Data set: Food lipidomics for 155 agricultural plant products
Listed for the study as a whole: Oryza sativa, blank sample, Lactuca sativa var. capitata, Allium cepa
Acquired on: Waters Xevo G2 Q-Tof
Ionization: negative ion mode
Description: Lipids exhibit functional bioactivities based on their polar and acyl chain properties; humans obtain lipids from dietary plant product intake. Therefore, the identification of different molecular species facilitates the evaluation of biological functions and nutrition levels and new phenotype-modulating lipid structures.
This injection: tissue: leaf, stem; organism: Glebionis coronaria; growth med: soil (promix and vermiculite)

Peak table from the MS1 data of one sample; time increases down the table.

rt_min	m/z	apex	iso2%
2.83	130.040	1.4e2	-
2.83	182.837	1.4e2	-
2.84	144.874	5.2e2	-
2.84	255.825	2.1e2	-
2.84	162.840	1.9e2	-
2.84	849.548	1.9e2	-
2.84	918.581	1.8e2	-
2.84	136.049	1.7e2	-
2.85	696.488	2.2e2	-
2.85	774.492	4.2e2	-
2.85	697.477	2.4e2	-
2.86	691.450	4.3e2	-
2.86	775.489	3.9e2	-
2.86	833.527	1.7e2	-
2.86	838.537	3.9e2	-
2.86	672.472	2.2e2	-
2.87	786.495	4.2e2	-
2.87	664.458	4.5e2	-
2.87	669.439	4.0e2	-
2.87	257.820	3.2e2	-
2.87	697.492	1.6e2	-
2.87	197.810	6.5e2	-
2.87	320.716	2.6e2	-
2.87	848.514	2.6e2	-
2.87	123.059	1.5e2	-
2.88	998.565	1.9e2	-
2.88	998.584	1.8e2	-
2.89	142.881	3.6e2	-
2.90	858.526	3.0e2	-
2.90	144.879	2.1e2	-
2.90	123.057	2.0e2	-
2.90	671.467	5.8e2	-
2.90	221.843	3.7e2	-
2.90	834.525	1.6e2	-
2.90	692.440	3.5e2	-
2.90	606.416	2.8e2	-
2.90	728.453	2.8e2	-
2.90	158.977	2.3e2	-
2.90	136.051	2.1e2	-
2.91	197.808	6.0e2	-
2.91	219.840	3.1e2	-
2.91	760.472	2.5e2	-
2.92	833.495	4.0e2	-
2.92	322.713	3.8e2	-
2.92	858.539	3.2e2	-
2.92	100.933	5.2e2	-
2.92	672.462	1.7e2	-
2.92	998.605	1.7e2	-
2.93	607.411	3.8e2	-
2.93	691.429	2.3e2	-
2.93	838.533	4.6e2	-
2.93	944.588	1.5e2	-
2.93	150.069	1.4e2	-
2.93	904.493	2.6e2	-
2.93	759.471	2.0e2	-
2.94	950.489	2.9e2	-
2.94	698.480	1.6e2	-
2.94	942.433	1.4e2	-
2.94	918.551	2.2e2	-
2.95	903.474	4.0e2	-
2.95	951.504	3.5e2	-
2.95	874.540	2.6e2	-
2.95	845.510	2.3e2	-
2.95	824.476	4.5e2	-
2.95	855.536	1.9e2	-
2.95	849.518	1.8e2	-
2.95	862.543	1.4e2	-
2.96	903.494	6.5e2	-
2.96	854.510	3.8e2	-
2.96	791.528	3.8e2	-
2.96	513.313	2.6e2	-
2.96	876.538	1.8e2	-
2.97	850.494	4.2e2	-
2.98	949.493	3.4e2	-
2.98	669.465	2.8e2	-
2.98	123.057	1.7e2	-
2.98	121.041	1.4e2	-
2.98	831.498	2.5e2	-
2.98	947.482	2.4e2	-
2.98	670.451	1.7e2	-
2.99	281.249	6.6e2	-
2.99	850.513	4.0e2	-
2.99	696.483	2.0e2	-
3.00	827.484	4.0e2	-
3.00	144.883	2.6e2	-
3.00	663.440	1.9e2	-
3.00	134.036	1.8e2	-
3.00	221.842	3.6e2	-
3.00	669.444	3.4e2	-
3.00	281.253	3.4e2	-
3.00	829.498	1.7e2	-
3.00	255.819	1.7e2	-
3.01	187.943	2.4e2	-
3.01	757.476	2.1e2	-
3.01	137.009	1.8e2	-
3.01	832.540	1.7e2	-
3.01	777.489	1.7e2	-
3.01	617.415	2.9e2	-
3.02	322.713	2.4e2	-
3.02	485.288	1.6e2	-
